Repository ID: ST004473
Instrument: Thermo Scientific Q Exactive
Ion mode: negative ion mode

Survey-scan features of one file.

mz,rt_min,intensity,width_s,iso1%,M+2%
147.048,11.70,5.9e4,14,-,-
116.035,11.70,5.5e4,8,-,-
101.013,11.70,5.5e4,22,-,-
378.378,11.70,4.8e4,22,-,-
121.042,11.70,4.6e4,17,-,-
564.233,11.73,3.9e5,29,-,-
153.059,11.73,3.4e5,19,-,-
113.024,11.73,2.3e5,14,-,-
433.160,11.73,2.0e5,15,-,-
184.154,11.73,1.4e5,20,-,-
367.154,11.73,1.2e5,21,-,-
121.033,11.73,1.2e5,25,-,-
136.024,11.73,1.1e5,18,-,-
99.009,11.73,8.1e4,24,-,-
152.047,11.73,7.5e4,37,-,-
92.044,11.73,7.2e4,14,-,-
308.129,11.73,6.3e4,11,-,-
285.120,11.73,5.9e4,6,-,-
452.160,11.73,5.2e4,27,-,-
220.949,11.75,1.7e5,14,-,-
183.994,11.75,1.2e5,13,-,-
183.060,11.75,9.0e4,31,-,-
255.090,11.75,8.5e4,7,-,-
326.097,11.75,8.0e4,17,-,-
93.039,11.75,6.8e4,14,-,-
287.090,11.75,6.7e4,20,-,-
136.001,11.75,6.3e4,13,-,-
378.386,11.75,5.9e4,21,-,-
266.076,11.75,5.6e4,13,-,-
118.001,11.77,3.1e5,17,-,-
166.997,11.77,2.5e5,14,-,-
378.912,11.77,2.5e5,14,-,-
105.004,11.77,2.3e5,14,-,-
123.005,11.77,2.0e5,18,-,-
185.101,11.77,8.3e4,7,-,-
413.116,11.77,7.1e4,7,-,-
377.916,11.77,6.9e4,17,-,-
343.066,11.77,6.8e4,25,-,-
138.056,11.77,6.1e4,25,-,-
196.073,11.77,5.9e4,84,-,-
377.908,11.77,5.4e4,18,-,-
172.142,11.77,5.2e4,52,-,-
119.050,11.77,5.0e4,17,-,-
269.086,11.77,4.8e4,17,-,-
227.087,11.80,4.1e5,221,-,-
376.142,11.80,9.9e4,29,-,-
140.963,11.80,9.3e4,15,-,-
114.056,11.80,8.8e4,16,-,-
115.007,11.80,8.2e4,196,-,-
212.068,11.80,6.7e4,40,-,-
164.035,11.80,3.8e4,54,-,-
145.030,11.82,3.0e5,13,-,-
159.102,11.82,5.3e4,8,-,-
379.064,11.82,4.9e4,20,-,-
243.082,11.82,4.1e4,33,-,-
141.071,11.84,9.1e4,27,-,-
135.030,11.84,5.7e4,8,-,-
226.083,11.84,4.3e4,26,-,-
144.030,11.84,4.0e4,19,-,-
262.070,11.84,3.9e4,30,-,-
106.041,11.87,3.3e5,27,-,-
289.050,11.87,2.6e5,36,-,-
138.020,11.87,2.0e5,324,-,-
262.123,11.87,1.2e5,10,-,-
322.144,11.87,7.4e4,10,-,-
331.097,11.87,6.3e4,10,-,-
283.998,11.87,4.6e4,13,-,-
303.012,11.87,3.7e4,13,-,-
244.113,11.89,3.8e5,20,-,-
475.133,11.89,1.0e5,14,-,-
116.033,11.89,9.9e4,28,-,-
377.130,11.89,6.4e4,10,-,-
234.981,11.89,6.3e4,46,-,-
120.987,11.89,5.8e4,14,-,-
367.028,11.89,5.2e4,14,-,-
283.007,11.89,4.0e4,13,-,-
130.135,11.91,9.0e4,16,-,-
134.036,11.91,4.6e4,60,-,-
181.054,11.91,4.0e4,322,-,-
94.005,11.94,7.6e4,71,-,-
186.104,11.94,5.5e4,74,-,-
346.116,11.94,3.8e4,11,-,-
74.016,12.01,5.9e4,38,-,-
261.067,12.06,4.1e4,32,-,-
179.038,12.08,3.5e5,50,-,-
95.010,12.08,5.3e4,19,-,-
103.037,12.08,4.5e4,22,-,-
381.107,12.08,3.7e4,16,-,-
176.984,12.13,7.1e4,19,-,-
160.025,12.13,6.1e4,15,-,-
140.964,12.16,8.4e4,6,-,-
94.951,12.16,5.9e4,47,-,-
135.895,12.18,3.6e5,6,-,-
96.970,12.18,2.8e5,6,-,-
116.972,12.18,1.4e5,15,-,-
132.900,12.18,1.4e5,6,-,-
137.892,12.18,1.0e5,12,-,-
98.967,12.18,9.5e4,6,-,-
208.935,12.18,8.4e4,7,-,-
119.947,12.18,8.3e4,7,-,-
